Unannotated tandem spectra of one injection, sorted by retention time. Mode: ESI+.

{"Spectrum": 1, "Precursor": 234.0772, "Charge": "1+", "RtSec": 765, "msms": [[112.0739, 201], [118.0614, 95], [144.9935, 999], [234.0777, 913]]}

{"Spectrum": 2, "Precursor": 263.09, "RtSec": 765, "msms": [[104.9931, 382], [130.0505, 999], [228.0866, 81], [245.1133, 110], [263.0902, 116]]}

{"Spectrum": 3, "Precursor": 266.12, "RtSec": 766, "msms": [[223.9774, 77], [230.1029, 141], [241.9890, 157], [248.1138, 999]]}

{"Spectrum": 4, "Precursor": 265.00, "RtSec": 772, "msms": [[223.9770, 102], [230.1035, 101], [241.9885, 275], [248.1136, 999], [256.0030, 79]]}

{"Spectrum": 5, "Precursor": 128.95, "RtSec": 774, "msms": [[55.0554, 319], [62.9828, 999], [75.9493, 181], [78.0419, 179], [101.0934, 251], [106.9303, 195], [113.1270, 211]]}

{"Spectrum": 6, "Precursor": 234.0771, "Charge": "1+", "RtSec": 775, "msms": [[88.0225, 49], [112.0741, 236], [128.9547, 52], [141.8776, 48], [144.9931, 999], [183.8887, 45], [193.1332, 53], [214.8819, 45], [234.0772, 965]]}

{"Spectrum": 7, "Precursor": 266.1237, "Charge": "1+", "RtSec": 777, "msms": [[98.0610, 41], [182.0818, 51], [230.1028, 147], [248.1135, 999], [249.1175, 52], [266.1242, 240]]}

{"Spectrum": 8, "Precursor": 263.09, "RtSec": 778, "msms": [[104.9931, 482], [130.0505, 999], [235.0931, 93], [263.0889, 119]]}

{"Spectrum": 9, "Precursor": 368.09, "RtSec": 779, "msms": [[59.0615, 121], [60.0567, 999], [310.0372, 104]]}

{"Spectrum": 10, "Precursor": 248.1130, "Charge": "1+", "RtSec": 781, "msms": [[86.0608, 36], [98.0610, 57], [104.9928, 29], [116.0714, 59], [161.0958, 45], [174.8019, 25], [177.0358, 32], [182.0821, 110], [194.0820, 39], [206.7865, 26], [212.0926, 30], [230.1031, 202], [248.1136, 999]]}

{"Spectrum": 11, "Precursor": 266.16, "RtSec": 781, "msms": [[230.1027, 135], [248.1137, 999], [249.1169, 70], [266.1606, 632]]}

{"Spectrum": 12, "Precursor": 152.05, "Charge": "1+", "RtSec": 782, "msms": [[58.0662, 166], [59.0740, 179], [134.0605, 24], [152.0478, 999]]}

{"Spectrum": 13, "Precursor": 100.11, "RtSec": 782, "msms": [[55.0553, 233], [56.9660, 231], [59.0615, 999], [60.0455, 52], [71.9526, 69], [83.0865, 630], [100.1129, 202]]}

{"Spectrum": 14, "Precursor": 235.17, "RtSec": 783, "msms": [[79.9473, 18], [112.8688, 19], [144.9935, 126], [179.1069, 30], [186.9289, 19], [190.0709, 20], [212.8638, 22], [235.1699, 999]]}

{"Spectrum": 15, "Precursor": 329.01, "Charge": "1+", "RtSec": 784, "msms": [[98.9850, 999], [174.9930, 331], [176.9903, 167], [251.0001, 93], [252.9977, 174]]}

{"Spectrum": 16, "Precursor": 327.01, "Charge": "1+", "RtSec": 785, "msms": [[98.9850, 999], [174.9932, 433], [208.0590, 61], [251.0002, 169], [309.1061, 147]]}

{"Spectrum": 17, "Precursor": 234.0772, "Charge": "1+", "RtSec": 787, "msms": [[88.0227, 75], [112.0739, 230], [144.9937, 999], [193.1312, 69], [212.8795, 47], [234.0775, 978]]}

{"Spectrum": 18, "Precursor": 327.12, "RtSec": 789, "msms": [[98.9850, 632], [174.9928, 387], [208.0584, 124], [225.0855, 30], [251.0005, 128], [309.1077, 379], [327.1165, 999]]}

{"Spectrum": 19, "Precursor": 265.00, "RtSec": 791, "msms": [[223.9777, 389], [241.9883, 999], [248.1141, 724], [256.0044, 286]]}

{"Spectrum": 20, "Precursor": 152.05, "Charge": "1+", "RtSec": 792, "msms": [[58.0663, 158], [59.0740, 199], [62.0674, 13], [89.0607, 15], [134.0604, 22], [152.0478, 999]]}

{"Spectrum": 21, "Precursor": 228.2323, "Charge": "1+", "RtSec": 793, "msms": [[83.0867, 31], [97.8611, 21], [111.0448, 23], [129.0560, 27], [131.0866, 24], [219.9122, 22], [228.2332, 999]]}

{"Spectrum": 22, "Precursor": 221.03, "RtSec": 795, "msms": [[62.9829, 44], [87.9780, 177], [105.0046, 82], [117.9883, 325], [160.9940, 999], [221.0272, 85]]}

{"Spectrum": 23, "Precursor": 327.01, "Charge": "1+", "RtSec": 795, "msms": [[98.9849, 999], [174.9928, 515], [251.0003, 127], [309.1060, 148]]}

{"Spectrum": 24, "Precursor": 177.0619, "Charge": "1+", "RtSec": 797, "msms": [[61.0407, 999], [74.0246, 140], [88.0225, 197], [98.9850, 99], [117.0303, 183], [149.0239, 341]]}

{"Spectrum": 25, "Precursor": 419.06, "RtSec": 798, "msms": [[71.0865, 52], [85.1021, 40], [149.0238, 60], [160.9939, 288], [221.0264, 999], [316.0247, 48], [359.0311, 227], [419.0637, 272]]}

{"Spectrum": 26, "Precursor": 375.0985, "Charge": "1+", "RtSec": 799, "msms": [[83.0225, 519], [139.0119, 214], [161.0528, 57], [199.0445, 999], [215.0745, 58]]}

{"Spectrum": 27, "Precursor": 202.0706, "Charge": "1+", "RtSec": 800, "msms": [[83.0226, 122], [138.0555, 193], [156.0661, 71], [184.0611, 999], [202.0716, 859]]}

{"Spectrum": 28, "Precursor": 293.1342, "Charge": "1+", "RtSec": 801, "msms": [[88.0403, 35], [114.0555, 166], [116.0713, 280], [132.0663, 241], [174.0766, 348], [181.0977, 46], [197.0928, 347], [204.0876, 36], [215.1037, 365], [239.1038, 249], [257.1138, 100], [275.1247, 868], [276.1276, 52], [293.1353, 999]]}

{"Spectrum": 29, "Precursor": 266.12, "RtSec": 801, "msms": [[230.1031, 111], [241.9880, 112], [248.1136, 999], [249.1164, 65]]}

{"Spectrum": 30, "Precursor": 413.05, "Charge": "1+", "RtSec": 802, "msms": [[236.9916, 327], [255.0014, 354], [292.9815, 531], [297.0246, 124], [310.0083, 88], [310.9923, 117], [352.9723, 46], [353.0140, 999], [413.0463, 576]]}

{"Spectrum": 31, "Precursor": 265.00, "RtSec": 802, "msms": [[184.0606, 47], [202.0718, 143], [223.9777, 413], [230.1030, 101], [241.9881, 999], [247.1312, 41], [248.1140, 701], [256.0043, 262], [265.0039, 951]]}

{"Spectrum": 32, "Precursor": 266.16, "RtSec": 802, "msms": [[230.1028, 118], [241.9873, 61], [248.1135, 776], [249.1166, 56], [266.1603, 999]]}

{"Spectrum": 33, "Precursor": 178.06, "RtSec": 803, "msms": [[61.0408, 999], [74.0247, 134], [88.0225, 86], [117.0302, 205], [134.0566, 83]]}

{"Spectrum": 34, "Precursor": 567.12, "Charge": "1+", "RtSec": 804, "msms": [[159.0194, 593], [171.0211, 59], [177.0306, 487], [189.0302, 72], [195.0414, 43], [219.0520, 221], [231.0519, 999], [249.0627, 92], [287.0426, 99], [331.0308, 334], [374.0364, 184], [391.0647, 822], [527.7991, 46], [539.8687, 49]]}

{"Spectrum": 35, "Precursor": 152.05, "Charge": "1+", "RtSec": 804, "msms": [[58.0662, 132], [59.0741, 197], [88.0487, 16], [89.0609, 14], [93.0710, 10], [121.9730, 12], [134.0603, 21], [152.0478, 999]]}

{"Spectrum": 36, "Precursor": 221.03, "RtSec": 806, "msms": [[87.9779, 155], [105.0044, 88], [117.9883, 375], [142.9833, 44], [160.9940, 999], [221.0264, 92]]}

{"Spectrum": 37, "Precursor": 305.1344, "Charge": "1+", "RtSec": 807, "msms": [[186.0769, 999], [211.1086, 167], [219.1752, 133], [269.1146, 324], [287.1240, 61], [305.1349, 829]]}

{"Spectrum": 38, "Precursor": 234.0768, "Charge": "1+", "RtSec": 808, "msms": [[102.0558, 185], [112.0741, 242], [144.9936, 999], [216.0875, 51], [234.0779, 960]]}

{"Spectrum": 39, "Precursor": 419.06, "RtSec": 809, "msms": [[71.0867, 44], [149.0242, 41], [160.9940, 275], [221.0266, 999], [316.0246, 45], [359.0313, 265], [419.0638, 335]]}

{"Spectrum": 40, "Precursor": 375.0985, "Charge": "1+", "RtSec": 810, "msms": [[83.0226, 538], [139.0120, 223], [199.0447, 999], [215.0747, 40]]}

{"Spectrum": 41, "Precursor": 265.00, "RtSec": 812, "msms": [[86.0610, 117], [181.0981, 123], [223.9778, 392], [229.1190, 253], [241.9885, 999], [247.1292, 160], [248.1135, 256], [256.0042, 334]]}

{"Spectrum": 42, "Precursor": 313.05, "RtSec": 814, "msms": [[80.0179, 12], [91.0551, 210], [104.9937, 14], [149.0243, 121], [150.0783, 167], [195.1766, 15], [223.9370, 15], [279.7469, 14], [295.0421, 68], [313.0517, 999]]}

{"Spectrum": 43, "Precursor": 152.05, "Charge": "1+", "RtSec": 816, "msms": [[58.0662, 140], [59.0741, 164], [88.0483, 18], [91.9679, 11], [111.0449, 11], [134.0606, 12], [152.0477, 999]]}

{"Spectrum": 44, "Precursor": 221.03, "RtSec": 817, "msms": [[62.9828, 54], [87.9778, 138], [105.0044, 80], [117.9882, 382], [160.9940, 999], [221.0266, 95]]}

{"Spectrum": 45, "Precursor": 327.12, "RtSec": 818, "msms": [[98.9850, 464], [174.9929, 288], [237.0839, 54], [250.9999, 96], [309.1056, 67], [327.1169, 999]]}

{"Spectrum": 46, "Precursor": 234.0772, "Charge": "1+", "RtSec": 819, "msms": [[112.0740, 220], [144.9935, 834], [234.0776, 999]]}

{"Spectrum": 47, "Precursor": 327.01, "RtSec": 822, "msms": [[98.9850, 999], [174.9927, 574], [237.0854, 59], [251.0008, 233], [281.1114, 58], [309.1055, 138]]}

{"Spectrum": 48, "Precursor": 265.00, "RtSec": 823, "msms": [[86.0610, 273], [181.0977, 239], [223.9775, 343], [229.1191, 685], [241.9882, 999], [247.1295, 481], [248.1134, 74], [256.0040, 308]]}

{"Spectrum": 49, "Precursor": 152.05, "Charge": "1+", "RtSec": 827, "msms": [[53.8975, 10], [58.0663, 102], [59.0741, 190], [71.0041, 11], [88.0484, 14], [134.0601, 14], [152.0478, 999]]}

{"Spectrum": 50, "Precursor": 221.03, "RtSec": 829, "msms": [[62.9827, 193], [87.9779, 143], [117.9882, 290], [158.0128, 123], [160.9939, 999], [205.1588, 55]]}

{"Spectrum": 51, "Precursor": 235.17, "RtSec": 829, "msms": [[52.0593, 16], [54.0687, 14], [57.0711, 32], [108.9660, 17], [112.0742, 96], [117.9417, 18], [128.9543, 33], [144.9934, 345], [145.9962, 35], [146.9886, 29], [179.1071, 67], [235.1700, 999]]}

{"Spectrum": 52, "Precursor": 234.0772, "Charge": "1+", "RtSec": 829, "msms": [[112.0741, 248], [144.9935, 935], [234.0776, 999]]}

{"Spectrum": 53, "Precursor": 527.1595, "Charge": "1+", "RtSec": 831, "msms": [[83.0338, 23], [95.9808, 26], [347.0947, 148], [365.1062, 109], [525.4230, 28], [527.1601, 999]]}

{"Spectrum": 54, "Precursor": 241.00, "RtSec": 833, "msms": [[52.9940, 134], [60.0455, 199], [177.1709, 194], [213.9935, 999], [223.9778, 373], [232.0040, 980]]}

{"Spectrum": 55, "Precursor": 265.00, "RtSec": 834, "msms": [[86.0610, 141], [181.0977, 149], [223.9773, 461], [229.1189, 350], [241.9880, 999], [247.1293, 250], [248.1138, 69], [256.0039, 360]]}

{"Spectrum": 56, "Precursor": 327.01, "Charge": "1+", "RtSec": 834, "msms": [[98.9851, 999], [174.9926, 604], [251.0009, 212], [309.1064, 66]]}

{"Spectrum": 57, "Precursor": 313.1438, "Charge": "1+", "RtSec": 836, "msms": [[91.0552, 999], [144.8598, 55], [149.0237, 640], [197.1958, 52]]}

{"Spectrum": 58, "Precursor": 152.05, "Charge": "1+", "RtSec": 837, "msms": [[58.0662, 107], [59.0740, 171], [88.0484, 14], [134.0603, 16], [152.0478, 999]]}

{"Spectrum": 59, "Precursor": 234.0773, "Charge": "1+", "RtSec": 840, "msms": [[112.0739, 210], [144.9935, 758], [234.0776, 999]]}

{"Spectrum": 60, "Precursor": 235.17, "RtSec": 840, "msms": [[82.0003, 19], [91.9364, 16], [112.0743, 89], [115.9995, 17], [128.9540, 42], [144.9937, 396], [145.9964, 25], [146.9894, 25], [179.1069, 34], [235.1700, 999]]}

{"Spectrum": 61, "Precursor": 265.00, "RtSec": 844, "msms": [[223.9774, 396], [229.1195, 115], [241.9882, 999], [247.1298, 59], [256.0036, 316]]}

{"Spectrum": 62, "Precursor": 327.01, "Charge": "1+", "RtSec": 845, "msms": [[98.9850, 999], [174.9928, 518], [251.0008, 112]]}

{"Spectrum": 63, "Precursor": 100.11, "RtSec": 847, "msms": [[55.0553, 315], [56.9658, 135], [59.0614, 999], [60.0452, 49], [71.9529, 106], [83.0864, 771], [100.1128, 266]]}

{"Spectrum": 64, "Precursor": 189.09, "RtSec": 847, "msms": [[56.0505, 65], [58.0662, 79], [102.0557, 999], [149.0238, 306], [189.0878, 415]]}

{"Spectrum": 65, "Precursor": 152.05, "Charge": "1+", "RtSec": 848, "msms": [[58.0662, 151], [59.0740, 184], [59.9696, 12], [71.1040, 10], [124.0761, 12], [134.0604, 20], [134.1658, 12], [152.0478, 999]]}

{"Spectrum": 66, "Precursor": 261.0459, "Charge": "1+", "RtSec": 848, "msms": [[62.9829, 12], [68.9926, 15], [129.9018, 14], [132.0037, 32], [149.0238, 108], [189.0620, 25], [203.0406, 130], [217.0551, 44], [261.0467, 999]]}

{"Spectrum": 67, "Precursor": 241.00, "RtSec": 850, "msms": [[60.0454, 115], [83.0224, 90], [101.0606, 129], [142.0480, 129], [148.0541, 122], [184.9168, 94], [213.9932, 999], [223.9782, 747], [232.0038, 564]]}

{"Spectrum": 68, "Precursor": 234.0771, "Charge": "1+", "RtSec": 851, "msms": [[112.0740, 236], [144.9935, 867], [234.0778, 999]]}

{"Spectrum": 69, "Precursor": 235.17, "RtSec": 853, "msms": [[112.0742, 165], [144.9935, 582], [145.9960, 43], [146.9895, 75], [179.1069, 40], [235.1700, 999]]}

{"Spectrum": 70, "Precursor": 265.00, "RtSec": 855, "msms": [[183.0419, 69], [201.0522, 116], [223.9775, 426], [229.1187, 64], [241.9883, 999], [248.1141, 43], [256.0039, 303]]}

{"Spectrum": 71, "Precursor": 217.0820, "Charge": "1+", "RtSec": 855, "msms": [[58.0662, 60], [102.0557, 442], [143.0820, 193], [155.0708, 69], [171.0768, 109], [173.0816, 59], [189.0875, 999], [217.0825, 246]]}

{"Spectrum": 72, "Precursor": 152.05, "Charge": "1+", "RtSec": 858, "msms": [[58.0662, 147], [59.0740, 180], [89.0608, 17], [124.0761, 16], [152.0478, 999]]}

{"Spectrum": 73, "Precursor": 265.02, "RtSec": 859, "msms": [[82.9901, 58], [83.0499, 70], [153.0313, 48], [183.0422, 336], [201.0527, 321], [223.9775, 410], [229.0027, 73], [241.9882, 999], [256.0038, 294]]}

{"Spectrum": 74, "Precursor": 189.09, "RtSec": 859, "msms": [[56.0506, 55], [58.0662, 70], [88.0224, 89], [90.0184, 44], [102.0557, 999], [149.0239, 747], [154.1374, 40], [189.0877, 411]]}

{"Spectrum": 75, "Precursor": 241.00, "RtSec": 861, "msms": [[60.0454, 207], [67.0443, 122], [213.9932, 956], [223.9778, 665], [232.0032, 999]]}

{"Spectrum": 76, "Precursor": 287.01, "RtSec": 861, "msms": [[88.0683, 29], [113.0606, 41], [113.0910, 28], [117.8898, 26], [128.9538, 35], [145.8973, 26], [168.9440, 36], [205.0238, 46], [211.1089, 108], [223.0349, 382], [269.1133, 244], [287.0064, 999]]}

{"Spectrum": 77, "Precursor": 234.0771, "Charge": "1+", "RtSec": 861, "msms": [[102.0668, 45], [112.0739, 242], [144.9935, 866], [234.0776, 999]]}

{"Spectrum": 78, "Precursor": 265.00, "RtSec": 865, "msms": [[183.0424, 103], [201.0529, 66], [223.9776, 399], [241.9884, 999], [248.1141, 45], [256.0039, 291]]}

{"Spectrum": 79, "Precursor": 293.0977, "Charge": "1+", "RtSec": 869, "msms": [[132.0659, 235], [160.0609, 999], [293.0988, 294]]}

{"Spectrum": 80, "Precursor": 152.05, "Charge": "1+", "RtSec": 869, "msms": [[58.0662, 125], [59.0740, 185], [110.1416, 12], [134.0610, 14], [141.9122, 12], [152.0476, 999]]}

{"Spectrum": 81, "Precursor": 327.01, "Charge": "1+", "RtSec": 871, "msms": [[98.9849, 999], [174.9926, 443], [251.0012, 201], [309.1068, 118]]}

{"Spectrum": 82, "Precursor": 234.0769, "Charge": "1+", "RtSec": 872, "msms": [[112.0740, 208], [144.9935, 806], [234.0777, 999]]}

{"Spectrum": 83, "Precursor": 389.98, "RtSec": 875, "msms": [[57.0709, 18], [71.0865, 80], [149.0239, 313], [167.0345, 114], [329.9649, 15], [331.9795, 13], [345.9951, 23], [389.9855, 999]]}

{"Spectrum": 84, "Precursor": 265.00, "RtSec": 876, "msms": [[223.9777, 420], [241.9882, 999], [248.1144, 46], [256.0038, 331]]}

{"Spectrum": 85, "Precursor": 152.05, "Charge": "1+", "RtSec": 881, "msms": [[58.0663, 135], [59.0741, 192], [60.0772, 10], [62.9660, 10], [98.1336, 11], [134.0603, 17], [152.0478, 999]]}

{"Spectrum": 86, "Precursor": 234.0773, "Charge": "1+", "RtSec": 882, "msms": [[112.0740, 225], [144.9935, 899], [234.0777, 999]]}

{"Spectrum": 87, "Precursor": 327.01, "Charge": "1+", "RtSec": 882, "msms": [[98.9851, 999], [174.9929, 546], [251.0013, 183]]}

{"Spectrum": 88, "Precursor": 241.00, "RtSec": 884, "msms": [[86.0556, 77], [107.0311, 89], [151.1212, 115], [178.8797, 104], [213.9931, 999], [223.9778, 561], [229.2356, 94], [232.0045, 489]]}

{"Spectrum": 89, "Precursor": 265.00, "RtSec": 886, "msms": [[223.9777, 415], [241.9884, 999], [256.0040, 321]]}

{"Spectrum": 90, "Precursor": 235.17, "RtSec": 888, "msms": [[112.0741, 92], [128.9542, 27], [144.9936, 320], [146.9886, 29], [179.1069, 20], [225.9855, 18], [235.1701, 999]]}

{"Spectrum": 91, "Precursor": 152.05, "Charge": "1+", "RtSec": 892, "msms": [[58.0663, 133], [59.0741, 182], [95.0582, 13], [152.0478, 999]]}

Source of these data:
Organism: Sphingomonas_sp
Mass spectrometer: Q Exactive
Preparation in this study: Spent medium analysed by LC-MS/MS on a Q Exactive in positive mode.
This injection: strain: URHD0057; material: spent medium; treatment: bacterial isolate incubation in plant exudates; method: Q Exactive, positive mode, LC-MS/MS
Title: Avena isolates exudates uptake
Accession: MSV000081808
